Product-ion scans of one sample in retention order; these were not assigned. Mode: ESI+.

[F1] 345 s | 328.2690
{"peak_mz": [328.264, 326.250, 184.074, 185.081, 175.057, 172.078, 199.095, 202.113, 146.075, 173.084],
 "i": [100, 61, 29, 23, 16, 12, 10, 10, 8, 8]}

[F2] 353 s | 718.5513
{"peak_mz": [577.518, 578.522, 282.277, 579.518, 313.271, 265.253, 81.068, 283.278, 643.354, 308.295],
 "i": [100, 33, 19, 16, 15, 12, 10, 9, 9, 8]}

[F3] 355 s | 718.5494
{"peak_mz": [577.522, 578.521, 239.236, 313.276, 579.535, 265.257, 308.303, 137.127, 171.141, 247.238],
 "i": [100, 26, 11, 11, 10, 8, 7, 6, 6, 6]}

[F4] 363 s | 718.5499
{"peak_mz": [577.518, 578.519, 579.526, 265.252, 313.276, 239.239, 339.291, 308.287, 93.063, 282.249],
 "i": [100, 41, 20, 17, 12, 11, 11, 10, 7, 7]}

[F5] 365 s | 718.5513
{"peak_mz": [577.521, 578.521, 239.237, 313.280, 339.289, 265.261, 282.276, 163.148, 579.577, 95.084],
 "i": [100, 53, 25, 23, 20, 18, 18, 10, 9, 8]}

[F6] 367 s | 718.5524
{"peak_mz": [577.516, 578.524, 313.281, 265.256, 339.295, 579.521, 239.233, 111.118, 580.540, 283.294],
 "i": [100, 37, 16, 16, 13, 11, 11, 9, 9, 7]}

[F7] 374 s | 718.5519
{"peak_mz": [577.521, 578.521, 265.253, 282.280, 308.303, 579.522, 575.501, 313.272, 339.279, 198.056],
 "i": [100, 39, 22, 9, 8, 7, 6, 6, 6, 4]}

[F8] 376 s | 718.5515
{"peak_mz": [577.520, 578.524, 265.253, 109.105, 83.083, 97.102, 579.523, 339.294, 308.298, 282.273],
 "i": [100, 44, 15, 8, 8, 8, 7, 7, 7, 6]}

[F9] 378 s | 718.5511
{"peak_mz": [577.525, 578.524, 313.278, 339.290, 314.273, 95.090, 265.261, 308.310, 579.537, 239.242],
 "i": [100, 38, 12, 9, 8, 8, 8, 7, 7, 6]}

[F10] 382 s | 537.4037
{"peak_mz": [258.170, 496.288, 204.167, 359.138, 535.325, 340.224],
 "i": [100, 83, 79, 72, 72, 69]}

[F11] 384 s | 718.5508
{"peak_mz": [577.520, 578.520, 579.523, 313.277, 282.277, 239.242, 308.295, 95.084, 135.119, 240.245],
 "i": [100, 32, 17, 15, 12, 7, 6, 5, 5, 5]}

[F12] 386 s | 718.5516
{"peak_mz": [577.522, 578.524, 282.277, 97.101, 339.296, 313.268, 109.104, 265.251, 308.304, 579.522],
 "i": [100, 28, 14, 12, 9, 9, 9, 9, 8, 8]}

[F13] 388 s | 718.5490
{"peak_mz": [577.519, 578.526, 579.524, 239.236, 282.282, 95.088, 339.287, 85.099, 576.506, 321.273],
 "i": [100, 35, 16, 16, 15, 10, 9, 8, 7, 7]}

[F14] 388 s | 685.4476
{"peak_mz": [685.438, 228.128, 318.173, 343.217, 293.935, 537.404, 175.074, 309.165, 400.271],
 "i": [100, 10, 7, 7, 6, 6, 6, 6, 5]}

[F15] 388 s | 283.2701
{"peak_mz": [186.056, 146.068, 175.063, 80.061, 174.055, 188.076, 120.057, 201.095, 69.030, 187.063],
 "i": [100, 47, 39, 29, 29, 29, 28, 28, 27, 27]}

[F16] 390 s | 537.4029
{"peak_mz": [496.295, 497.296, 139.074, 265.274, 533.304, 162.084, 280.114, 535.809],
 "i": [100, 32, 24, 21, 19, 16, 15, 14]}

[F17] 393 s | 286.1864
{"peak_mz": [186.057, 284.297, 175.066, 188.075, 159.067, 176.067, 187.059, 147.066, 202.083, 146.065],
 "i": [100, 59, 58, 27, 18, 15, 15, 14, 14, 12]}

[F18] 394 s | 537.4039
{"peak_mz": [537.398, 369.191, 258.149, 311.297, 208.129, 470.172, 535.328, 211.091, 325.203, 422.204],
 "i": [100, 7, 6, 6, 6, 6, 5, 5, 4, 4]}

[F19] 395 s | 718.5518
{"peak_mz": [577.519, 578.521, 579.516, 313.278, 265.250, 151.148, 239.238, 282.283, 575.488, 339.295],
 "i": [100, 33, 13, 11, 10, 8, 7, 7, 6, 5]}

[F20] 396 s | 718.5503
{"peak_mz": [577.521, 578.523, 239.238, 308.291, 575.500, 265.256, 109.105, 579.519, 282.289, 83.084],
 "i": [100, 56, 18, 12, 11, 11, 10, 9, 9, 7]}

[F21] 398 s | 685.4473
{"peak_mz": [440.198, 469.081, 596.607, 384.140, 641.205, 406.339, 300.208, 550.336, 169.013, 552.297],
 "i": [100, 100, 85, 79, 76, 70, 67, 67, 61, 58]}

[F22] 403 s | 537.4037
{"peak_mz": [212.075, 369.201, 488.482, 512.435, 163.100, 421.302, 313.665, 468.213, 274.827, 475.343],
 "i": [100, 95, 85, 85, 78, 56, 54, 54, 49, 46]}

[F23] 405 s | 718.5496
{"peak_mz": [577.521, 578.526, 308.294, 239.239, 265.252, 579.533, 282.286, 95.084, 97.104, 575.492],
 "i": [100, 35, 13, 10, 8, 7, 6, 5, 5, 4]}

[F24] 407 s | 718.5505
{"peak_mz": [577.521, 578.524, 339.293, 239.243, 265.254, 313.268, 579.527, 282.281, 137.134, 580.516],
 "i": [100, 32, 11, 11, 9, 7, 6, 6, 5, 5]}

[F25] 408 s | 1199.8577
{"peak_mz": [537.398, 538.401, 685.436, 539.401, 686.444],
 "i": [100, 27, 18, 9, 9]}

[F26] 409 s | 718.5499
{"peak_mz": [577.520, 578.529, 265.253, 282.281, 579.539, 313.264, 109.096, 308.297, 111.116, 575.501],
 "i": [100, 34, 12, 11, 10, 5, 5, 5, 5, 5]}

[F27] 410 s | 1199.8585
{"peak_mz": [537.396, 538.400, 685.439, 686.438, 539.397],
 "i": [100, 34, 19, 9, 7]}

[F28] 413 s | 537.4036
{"peak_mz": [537.397, 535.544, 109.103, 236.132, 145.099, 197.975, 467.192, 258.139, 413.281, 535.395],
 "i": [100, 4, 3, 3, 2, 2, 2, 2, 2, 2]}

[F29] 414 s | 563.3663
{"peak_mz": [563.359, 179.070, 560.391, 197.083, 448.258, 451.233, 503.325, 231.093, 254.140, 561.370],
 "i": [100, 56, 54, 44, 27, 20, 19, 17, 17, 16]}

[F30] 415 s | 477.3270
{"peak_mz": [365.194, 153.053, 171.069, 305.175, 417.300, 366.200, 306.169, 474.344, 125.059, 79.055],
 "i": [100, 56, 55, 23, 19, 16, 15, 13, 12, 10]}

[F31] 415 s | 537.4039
{"peak_mz": [537.398, 235.044, 369.214, 535.342, 191.113, 153.052, 248.120, 254.140, 534.753],
 "i": [100, 3, 2, 2, 2, 2, 2, 2, 1]}

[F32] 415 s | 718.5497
{"peak_mz": [577.523, 578.526, 265.254, 579.519, 575.497, 135.122, 586.994, 313.278, 576.509, 85.100],
 "i": [100, 31, 21, 13, 7, 7, 7, 7, 7, 6]}

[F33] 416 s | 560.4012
{"peak_mz": [560.394, 558.382, 236.132, 197.080, 388.257, 500.366, 448.268, 254.138, 109.063, 135.104],
 "i": [100, 55, 29, 26, 26, 23, 20, 20, 12, 11]}

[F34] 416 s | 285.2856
{"peak_mz": [186.057, 174.056, 146.060, 147.071, 187.055, 201.077, 93.055, 215.083, 83.089, 158.052],
 "i": [100, 61, 59, 34, 32, 29, 25, 25, 25, 23]}

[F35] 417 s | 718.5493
{"peak_mz": [577.520, 578.519, 265.256, 282.280, 308.297, 109.104, 579.533, 313.275, 239.241, 575.517],
 "i": [100, 20, 16, 7, 7, 6, 6, 6, 5, 5]}

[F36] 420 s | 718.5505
{"peak_mz": [577.521, 578.524, 239.236, 282.282, 579.517, 308.303, 575.498, 265.254, 81.068, 151.157],
 "i": [100, 36, 22, 15, 13, 10, 9, 8, 8, 7]}

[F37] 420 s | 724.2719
{"peak_mz": [685.438, 683.234, 686.441, 685.231, 684.236, 686.252, 687.446, 669.201, 611.144, 607.396],
 "i": [100, 40, 31, 18, 13, 5, 4, 4, 4, 3]}

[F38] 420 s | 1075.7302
{"peak_mz": [685.439, 413.267, 686.442, 414.269, 687.441, 301.142, 688.442, 415.279],
 "i": [100, 99, 43, 26, 9, 5, 2, 2]}

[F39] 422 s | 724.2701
{"peak_mz": [685.438, 686.440, 683.236, 685.230, 684.236, 686.224, 607.396, 667.193],
 "i": [100, 35, 26, 11, 7, 3, 3, 2]}

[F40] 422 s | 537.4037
{"peak_mz": [537.396, 282.284, 369.205, 495.333, 257.177, 455.187, 251.151, 430.298, 534.451],
 "i": [100, 9, 9, 8, 7, 7, 6, 6, 4]}

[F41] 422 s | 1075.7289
{"peak_mz": [685.437, 413.265, 686.440, 414.269, 687.441, 688.445],
 "i": [100, 63, 35, 19, 6, 2]}

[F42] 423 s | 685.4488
{"peak_mz": [665.461, 441.199, 283.269, 404.259, 496.267, 387.193, 538.393, 289.005, 413.240, 682.158],
 "i": [100, 94, 78, 70, 67, 63, 61, 56, 56, 50]}

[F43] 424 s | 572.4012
{"peak_mz": [266.138, 248.128, 512.372, 460.258, 400.251, 202.126, 348.134, 514.365, 231.122, 461.264],
 "i": [100, 84, 66, 62, 34, 30, 22, 18, 15, 15]}

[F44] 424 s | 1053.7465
{"peak_mz": [685.433, 391.279, 686.434, 537.397, 687.461, 392.284, 394.286, 538.386, 393.299, 149.025],
 "i": [100, 46, 42, 19, 14, 7, 7, 6, 6, 5]}

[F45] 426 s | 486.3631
{"peak_mz": [374.229, 375.237, 233.122, 238.112, 483.253, 244.097, 262.121, 377.175, 462.984, 263.108],
 "i": [100, 17, 11, 11, 10, 9, 8, 8, 7, 7]}

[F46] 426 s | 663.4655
{"peak_mz": [495.263, 551.326, 383.137, 439.205, 552.329, 496.266, 607.388, 440.206, 608.394, 497.273],
 "i": [100, 78, 44, 43, 42, 32, 30, 19, 13, 9]}

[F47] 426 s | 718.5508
{"peak_mz": [577.516, 578.524, 579.530, 339.286, 282.284, 297.277, 85.100, 239.232, 308.298, 607.388],
 "i": [100, 54, 27, 14, 12, 10, 10, 9, 9, 9]}

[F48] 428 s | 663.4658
{"peak_mz": [551.325, 495.270, 439.211, 383.145, 496.270, 552.336, 607.399, 608.391, 660.465, 363.155],
 "i": [100, 98, 63, 62, 51, 35, 33, 16, 13, 12]}

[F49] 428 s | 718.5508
{"peak_mz": [577.519, 578.516, 109.101, 266.251, 239.236, 309.299, 579.517, 575.499, 81.068, 163.148],
 "i": [100, 68, 16, 14, 14, 12, 12, 10, 10, 9]}

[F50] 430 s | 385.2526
{"peak_mz": [273.120, 160.997, 102.012, 274.125, 118.976, 275.115, 161.997, 162.991, 231.101, 72.087],
 "i": [100, 63, 19, 11, 11, 10, 8, 3, 3, 2]}

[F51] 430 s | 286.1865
{"peak_mz": [186.055, 175.065, 202.082, 188.080, 174.055, 146.058, 198.087, 159.065, 199.101, 116.047],
 "i": [100, 73, 17, 13, 12, 8, 7, 7, 7, 7]}

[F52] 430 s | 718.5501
{"peak_mz": [577.519, 578.521, 579.523, 265.242, 239.245, 282.275, 339.295, 95.082, 303.164, 85.100],
 "i": [100, 47, 15, 13, 11, 11, 8, 8, 8, 7]}

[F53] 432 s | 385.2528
{"peak_mz": [273.121, 160.995, 102.013, 274.122, 118.976, 161.997, 275.117, 162.991, 232.101, 231.099],
 "i": [100, 52, 45, 17, 15, 8, 6, 6, 4, 3]}

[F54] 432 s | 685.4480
{"peak_mz": [251.098, 552.330, 166.100, 532.376, 371.121, 610.526, 345.226, 461.107, 665.455, 683.439],
 "i": [100, 77, 58, 53, 51, 51, 47, 47, 47, 46]}

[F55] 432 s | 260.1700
{"peak_mz": [175.064, 188.072, 147.067, 186.054, 146.061, 159.067, 200.097, 177.070, 176.069, 187.054],
 "i": [100, 25, 25, 23, 20, 7, 7, 6, 5, 5]}

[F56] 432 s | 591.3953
{"peak_mz": [591.388, 533.373, 213.074, 479.260, 481.274, 177.077, 226.091, 167.063, 421.243, 532.361],
 "i": [100, 47, 37, 22, 20, 19, 13, 13, 12, 12]}

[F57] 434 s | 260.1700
{"peak_mz": [175.064, 186.055, 188.071, 147.066, 146.063, 160.069, 158.059, 176.072, 258.152, 148.070],
 "i": [100, 21, 14, 13, 9, 8, 7, 6, 6, 5]}

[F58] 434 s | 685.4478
{"peak_mz": [269.101, 177.095, 233.116, 391.280, 429.319, 628.455, 205.087, 500.242, 161.103, 381.346],
 "i": [100, 40, 40, 40, 40, 40, 38, 37, 35, 35]}

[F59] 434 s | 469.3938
{"peak_mz": [469.389, 369.362, 171.141, 368.359, 425.340, 427.301, 311.275, 428.342, 430.304, 466.144],
 "i": [100, 11, 10, 10, 7, 7, 6, 6, 6, 6]}

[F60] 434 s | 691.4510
{"peak_mz": [691.441, 251.093, 269.106, 205.086, 233.082, 688.472, 631.420, 632.441, 223.097, 325.166],
 "i": [100, 51, 36, 35, 29, 22, 19, 18, 17, 17]}

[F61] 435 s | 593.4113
{"peak_mz": [591.390, 479.254, 211.058, 531.362, 593.414, 533.375, 213.076, 543.285, 195.062, 419.252],
 "i": [100, 44, 33, 32, 20, 16, 16, 15, 14, 14]}

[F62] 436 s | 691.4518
{"peak_mz": [269.103, 251.092, 688.476, 205.088, 631.414, 223.100, 187.077, 628.461, 233.084, 177.087],
 "i": [100, 95, 60, 57, 54, 40, 35, 33, 33, 27]}

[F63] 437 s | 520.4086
{"peak_mz": [250.147, 251.151, 456.861, 518.337, 152.107, 278.138, 192.118, 296.151, 163.102, 195.098],
 "i": [100, 21, 16, 15, 14, 14, 12, 12, 12, 12]}

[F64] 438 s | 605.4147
{"peak_mz": [225.077, 493.277, 179.070, 545.382, 433.254, 207.066, 161.060, 602.438, 189.057, 603.443],
 "i": [100, 37, 34, 34, 24, 23, 17, 17, 17, 16]}

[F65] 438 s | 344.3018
{"peak_mz": [328.264, 329.270, 258.169, 289.179, 328.383, 119.074, 130.069, 176.071, 187.072, 331.811],
 "i": [100, 68, 34, 31, 28, 27, 24, 24, 24, 23]}

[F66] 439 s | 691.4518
{"peak_mz": [251.094, 688.475, 205.088, 233.086, 269.102, 689.479, 516.332, 632.434, 260.167, 308.140],
 "i": [100, 45, 27, 25, 21, 20, 12, 11, 10, 10]}

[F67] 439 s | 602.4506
{"peak_mz": [225.078, 602.445, 207.066, 545.382, 433.257, 493.275, 161.059, 600.425, 488.300, 490.314],
 "i": [100, 66, 34, 33, 24, 23, 22, 21, 20, 17]}

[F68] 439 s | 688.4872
{"peak_mz": [688.478, 251.094, 205.090, 685.433, 629.455, 233.090, 516.324, 308.167, 260.166, 89.055],
 "i": [100, 60, 33, 28, 23, 20, 20, 16, 15, 13]}

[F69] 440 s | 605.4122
{"peak_mz": [225.076, 602.439, 207.068, 490.320, 603.430, 179.071, 433.256, 299.149, 545.383, 180.077],
 "i": [100, 65, 41, 38, 34, 28, 28, 22, 20, 20]}

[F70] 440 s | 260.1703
{"peak_mz": [175.066, 159.071, 146.059, 258.150, 188.073, 147.069, 186.060, 176.069, 189.078, 172.076],
 "i": [100, 24, 23, 19, 17, 13, 11, 11, 9, 9]}

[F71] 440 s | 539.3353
{"peak_mz": [497.281, 498.280, 442.217, 537.410, 441.211, 516.346, 286.184, 402.020, 515.294, 536.355],
 "i": [100, 21, 14, 11, 10, 10, 8, 8, 8, 8]}

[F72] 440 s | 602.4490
{"peak_mz": [225.078, 207.063, 600.426, 490.312, 493.278, 545.374, 321.140, 378.195, 488.303, 161.062],
 "i": [100, 95, 92, 57, 43, 38, 37, 37, 36, 27]}

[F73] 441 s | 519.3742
{"peak_mz": [407.242, 408.241, 363.163, 307.120, 295.113, 517.377, 478.327, 471.333, 130.164, 250.152],
 "i": [100, 22, 15, 8, 7, 7, 7, 6, 6, 6]}

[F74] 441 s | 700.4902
{"peak_mz": [320.152, 640.450, 528.333, 416.205, 246.154, 256.135, 302.136, 588.346, 292.159, 321.159],
 "i": [100, 98, 47, 46, 36, 35, 29, 28, 25, 25]}

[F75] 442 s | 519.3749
{"peak_mz": [519.369, 407.242, 408.247, 295.122, 517.387, 351.175, 285.162, 296.119, 461.369, 477.340],
 "i": [100, 34, 5, 3, 2, 2, 2, 1, 1, 1]}

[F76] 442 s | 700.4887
{"peak_mz": [700.482, 528.332, 274.141, 320.145, 416.206, 256.141, 588.349, 640.455, 275.144, 338.154],
 "i": [100, 33, 31, 21, 18, 16, 15, 11, 10, 9]}

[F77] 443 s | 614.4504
{"peak_mz": [502.319, 503.321, 559.391, 390.188, 209.078, 260.171, 151.079, 274.204, 611.409, 496.743],
 "i": [100, 41, 18, 17, 16, 16, 15, 15, 15, 14]}

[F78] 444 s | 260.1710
{"peak_mz": [175.064, 176.068, 188.072, 186.058, 146.062, 187.059, 189.080, 147.069, 159.070, 158.060],
 "i": [100, 27, 21, 19, 14, 13, 13, 12, 10, 8]}

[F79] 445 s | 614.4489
{"peak_mz": [614.442, 502.316, 390.196, 503.314, 191.104, 346.318, 573.312, 446.257, 567.470, 288.194],
 "i": [100, 20, 9, 5, 5, 5, 5, 4, 4, 4]}

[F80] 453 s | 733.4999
{"peak_mz": [733.490, 279.094, 207.103, 350.346, 297.095, 673.474, 621.365, 730.513, 233.077, 235.097],
 "i": [100, 65, 24, 19, 18, 17, 17, 14, 14, 13]}

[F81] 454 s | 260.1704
{"peak_mz": [260.168, 175.064, 189.075, 146.057, 147.067, 159.069, 176.072, 186.080, 187.063, 158.060],
 "i": [100, 43, 11, 9, 8, 7, 6, 5, 4, 4]}

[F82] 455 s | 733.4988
{"peak_mz": [279.086, 297.099, 261.078, 233.083, 281.088, 187.076, 731.526, 177.096, 673.450, 561.356],
 "i": [100, 66, 44, 42, 33, 32, 30, 30, 29, 26]}

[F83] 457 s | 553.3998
{"peak_mz": [313.182, 314.185, 263.198, 315.183, 550.624, 551.631],
 "i": [100, 16, 5, 4, 2, 2]}

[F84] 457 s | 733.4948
{"peak_mz": [526.278, 279.085, 233.082, 297.097, 477.321, 527.279, 391.281, 207.100, 426.189, 470.199],
 "i": [100, 68, 59, 57, 49, 38, 37, 34, 33, 29]}

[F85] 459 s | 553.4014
{"peak_mz": [313.183, 314.186, 550.632, 263.197, 315.181, 312.178, 551.630],
 "i": [100, 19, 10, 9, 6, 4, 4]}

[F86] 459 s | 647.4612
{"peak_mz": [535.326, 536.338, 213.074, 423.204, 322.164, 304.148, 601.692, 286.146, 260.164, 560.550],
 "i": [100, 30, 28, 25, 22, 20, 19, 19, 18, 16]}

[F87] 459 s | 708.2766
{"peak_mz": [667.234, 669.235, 668.239, 651.204, 670.233, 333.064, 668.741, 299.022, 653.198, 652.207],
 "i": [100, 41, 32, 14, 8, 8, 7, 7, 6, 6]}

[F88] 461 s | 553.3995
{"peak_mz": [313.181, 550.626, 551.627, 553.401, 87.045, 530.334, 296.333, 298.338, 312.181, 343.275],
 "i": [100, 61, 31, 8, 7, 7, 6, 6, 6, 6]}

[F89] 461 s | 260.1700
{"peak_mz": [175.063, 147.065, 188.074, 186.054, 146.062, 258.143, 176.070, 105.033, 162.056, 192.065],
 "i": [100, 43, 28, 23, 22, 22, 20, 10, 10, 10]}

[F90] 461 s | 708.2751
{"peak_mz": [667.239, 669.232, 668.241, 651.200, 670.235, 384.084, 383.087, 652.225, 653.218, 461.067],
 "i": [100, 44, 35, 15, 13, 10, 8, 8, 8, 7]}

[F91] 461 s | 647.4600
{"peak_mz": [535.324, 213.067, 195.071, 537.346, 149.060, 589.443, 590.457, 177.062, 261.168, 391.255],
 "i": [100, 93, 71, 63, 59, 51, 47, 45, 45, 45]}

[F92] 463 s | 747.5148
{"peak_mz": [251.093, 269.105, 747.505, 205.085, 745.540, 233.081, 223.094, 744.537, 575.357, 187.080],
 "i": [100, 82, 79, 53, 27, 27, 21, 20, 16, 14]}

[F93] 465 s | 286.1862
{"peak_mz": [186.056, 175.064, 188.071, 202.087, 174.059, 187.058, 200.068, 148.075, 130.070, 146.065],
 "i": [100, 81, 40, 22, 16, 16, 14, 13, 13, 12]}

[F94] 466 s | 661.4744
{"peak_mz": [661.466, 225.074, 549.334, 179.068, 601.436, 658.506, 437.211, 489.323, 377.190, 490.311],
 "i": [100, 16, 14, 13, 10, 10, 10, 9, 8, 7]}

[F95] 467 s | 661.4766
{"peak_mz": [225.075, 601.443, 207.068, 489.319, 377.195, 549.344, 161.062, 658.502, 550.344, 437.210],
 "i": [100, 34, 34, 32, 28, 27, 24, 22, 20, 20]}

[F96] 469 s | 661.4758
{"peak_mz": [225.076, 658.491, 549.342, 489.314, 659.507, 601.450, 207.071, 179.071, 226.082, 161.056],
 "i": [100, 22, 21, 20, 18, 17, 16, 15, 13, 12]}

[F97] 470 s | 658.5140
{"peak_mz": [225.077, 601.444, 549.336, 322.122, 489.318, 207.066, 656.477, 337.208, 243.084, 453.149],
 "i": [100, 31, 19, 16, 16, 15, 15, 14, 11, 9]}

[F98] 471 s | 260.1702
{"peak_mz": [175.063, 188.072, 147.066, 159.070, 146.065, 202.086, 176.067, 132.069, 186.065, 104.049],
 "i": [100, 20, 17, 16, 11, 11, 10, 10, 7, 7]}

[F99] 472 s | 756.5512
{"peak_mz": [320.154, 584.402, 274.144, 696.514, 256.130, 228.143, 644.411, 473.384, 303.142, 472.275],
 "i": [100, 49, 27, 25, 23, 20, 19, 18, 17, 17]}

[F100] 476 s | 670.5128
{"peak_mz": [670.504, 559.373, 558.380, 446.250, 311.296, 334.134, 447.260, 227.136, 316.112, 226.944],
 "i": [100, 19, 16, 16, 13, 9, 9, 9, 9, 7]}

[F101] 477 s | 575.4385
{"peak_mz": [463.297, 351.179, 464.302, 573.051, 333.169, 371.156, 135.088, 409.361, 463.810, 202.058],
 "i": [100, 23, 11, 9, 7, 7, 6, 6, 5, 5]}

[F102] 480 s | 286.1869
{"peak_mz": [186.058, 175.064, 146.062, 188.074, 147.068, 160.081, 189.065, 248.824, 158.060, 260.902],
 "i": [100, 87, 44, 39, 31, 14, 13, 12, 11, 11]}

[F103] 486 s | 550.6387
{"peak_mz": [298.345, 548.631, 296.310, 379.170, 188.066, 313.188, 330.152, 547.347, 299.357, 297.343],
 "i": [100, 57, 44, 44, 39, 36, 36, 30, 29, 27]}

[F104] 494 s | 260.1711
{"peak_mz": [175.064, 186.060, 147.067, 258.152, 146.058, 176.061, 162.056, 188.069, 177.079, 201.072],
 "i": [100, 23, 20, 19, 16, 12, 10, 10, 8, 8]}

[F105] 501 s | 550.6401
{"peak_mz": [511.380, 313.313, 147.009, 191.024, 491.286, 298.333, 302.864, 343.109, 229.159, 494.342],
 "i": [100, 95, 76, 71, 61, 58, 58, 53, 50, 50]}

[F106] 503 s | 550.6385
{"peak_mz": [208.957, 524.362, 548.334, 298.349, 268.168, 547.289, 327.298, 548.617],
 "i": [100, 100, 100, 93, 77, 77, 63, 63]}

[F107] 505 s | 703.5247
{"peak_mz": [591.382, 226.957, 480.264, 151.149, 442.333, 479.255, 350.159, 158.955, 245.117, 367.160],
 "i": [100, 88, 41, 27, 26, 26, 25, 24, 23, 23]}

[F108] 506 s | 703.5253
{"peak_mz": [591.383, 480.259, 479.262, 592.373, 362.932, 226.952, 245.117, 367.134, 405.182, 335.225],
 "i": [100, 34, 34, 29, 22, 19, 15, 15, 15, 14]}

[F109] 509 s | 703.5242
{"peak_mz": [591.386, 226.950, 479.268, 592.379, 480.261, 179.145, 367.152, 368.173, 288.181, 362.939],
 "i": [100, 98, 81, 43, 33, 29, 27, 25, 25, 24]}

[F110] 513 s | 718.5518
{"peak_mz": [577.521, 578.523, 239.240, 265.250, 579.536, 247.247, 340.306, 80.056, 313.271, 248.241],
 "i": [100, 42, 21, 19, 17, 11, 9, 9, 7, 7]}

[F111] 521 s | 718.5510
{"peak_mz": [577.519, 578.522, 282.277, 579.513, 265.253, 308.295, 239.240, 97.106, 151.141, 240.242],
 "i": [100, 66, 23, 15, 13, 12, 11, 9, 7, 7]}

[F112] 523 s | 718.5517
{"peak_mz": [577.519, 578.522, 265.255, 282.279, 239.245, 579.540, 283.280, 308.297, 124.127, 313.325],
 "i": [100, 31, 25, 17, 12, 10, 7, 5, 5, 5]}

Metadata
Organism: Pseudomonas aeruginosa
Mass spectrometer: microTOF LC
Strain: PA14
Genotype: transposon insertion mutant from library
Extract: ethyl acetate/methanol
Data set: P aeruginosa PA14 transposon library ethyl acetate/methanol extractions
